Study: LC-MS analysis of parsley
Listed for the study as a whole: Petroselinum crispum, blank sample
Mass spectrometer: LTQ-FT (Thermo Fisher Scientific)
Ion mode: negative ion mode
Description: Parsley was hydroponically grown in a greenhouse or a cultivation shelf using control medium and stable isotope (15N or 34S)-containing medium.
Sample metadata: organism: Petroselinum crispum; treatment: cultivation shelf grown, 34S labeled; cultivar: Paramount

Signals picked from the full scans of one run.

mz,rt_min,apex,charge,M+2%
526.1778,22.05,2.9e4,1,4
253.0930,22.08,1.5e4,-,-
253.0929,22.55,1.3e4,-,-
459.1353,22.68,2.5e4,1,-
415.1454,23.07,3.8e4,1,-
369.1401,23.67,3.1e4,1,-
429.1247,23.67,2.9e4,1,3
501.1461,23.67,2.1e4,1,-
459.1352,23.84,2.8e4,1,-
415.1455,24.24,1.2e4,1,-
455.1403,24.28,1.8e4,1,-
685.1824,24.37,3.6e4,1,8
538.1082,24.65,2.9e4,1,-
481.0869,24.65,2.9e4,1,-
541.1074,24.73,3.2e4,-,-
647.2037,24.73,1.7e4,1,-
669.2249,24.83,2.7e4,-,-
487.1669,24.83,2.6e4,-,-
469.0966,24.83,2.4e4,-,-
501.1826,24.83,2.0e4,-,-
727.2291,24.83,1.9e4,-,-
439.0929,24.83,1.8e4,-,-
485.0601,24.83,1.4e4,-,-
207.0871,24.83,1.3e4,-,-
375.1064,24.87,5.0e4,1,38
385.1391,24.87,4.8e4,1,73
385.1279,24.87,3.7e4,1,-
385.1414,24.87,3.3e4,1,106
921.3108,24.87,2.7e4,2,-
1120.6269,24.87,2.3e4,-,-
539.1252,24.87,2.1e4,1,-
1124.1293,24.87,2.0e4,-,-
443.1405,24.87,2.0e4,-,-
437.1065,24.87,2.0e4,-,-
949.8217,24.87,2.0e4,2,-
1127.6527,24.87,1.8e4,-,-
614.1891,24.87,1.8e4,-,-
690.9610,24.87,1.8e4,-,-
469.1697,24.87,1.8e4,-,-
779.7542,24.87,1.8e4,-,-
453.1225,24.87,1.7e4,-,-
253.0929,24.87,1.5e4,-,-
840.1520,24.87,1.3e4,-,-
613.6961,24.87,1.3e4,-,-
1125.8887,24.87,1.2e4,-,-
1077.4104,24.90,7.5e4,2,-
732.1778,24.90,4.8e4,1,-
843.1057,24.90,4.0e4,-,-
964.8375,24.90,3.4e4,-,-
519.2151,24.90,3.3e4,1,-
517.7206,24.90,3.3e4,-,-
562.0764,24.90,3.2e4,-,-
1247.4814,24.90,3.2e4,2,-
614.7450,24.90,3.2e4,-,-
424.1461,24.90,3.1e4,-,-
562.9560,24.90,3.1e4,-,-
612.6509,24.90,3.1e4,-,-
750.2116,24.90,2.9e4,-,-
516.9765,24.90,2.7e4,-,-
962.2567,24.90,2.6e4,-,-
747.0953,24.90,2.5e4,-,-
677.0276,24.90,2.4e4,-,-
967.4321,24.90,2.4e4,-,-
959.6892,24.90,2.3e4,-,-
561.1996,24.90,2.3e4,-,-
560.3254,24.90,2.3e4,-,-
748.6501,24.90,2.2e4,-,-
679.2663,24.90,2.0e4,-,-
1091.3803,24.90,2.0e4,2,-
481.1368,24.90,1.9e4,-,-
610.5712,24.90,1.9e4,-,-
563.8385,24.90,1.9e4,-,-
675.7556,24.90,1.7e4,-,-
614.1787,24.90,1.7e4,1,-
703.2250,24.90,1.7e4,-,-
483.7248,24.90,1.6e4,-,-
552.7666,24.90,1.6e4,-,-
1122.3750,24.90,1.6e4,-,-
690.9493,24.90,1.6e4,-,-
518.8406,24.90,1.6e4,-,-
846.0799,24.90,1.5e4,-,-
673.2265,24.90,1.5e4,-,-
847.0763,24.90,1.5e4,-,-
615.7972,24.90,1.4e4,-,-
482.1040,24.90,1.4e4,-,-
674.4887,24.90,1.4e4,-,-
518.4668,24.90,1.4e4,-,-
483.0752,24.90,1.3e4,-,-
427.1457,24.90,1.3e4,-,-
845.0868,24.90,1.3e4,-,-
1354.0208,24.90,1.3e4,-,-
479.8533,24.90,1.3e4,-,-
1120.3945,24.90,1.3e4,-,-
671.9689,24.90,1.2e4,-,-
429.1251,24.94,4.2e4,1,-
839.1725,24.94,1.5e4,-,-
751.2428,24.94,1.3e4,-,-
966.1327,24.94,1.2e4,-,-
572.1459,24.97,5.2e4,1,-
661.1834,24.97,5.1e4,1,-
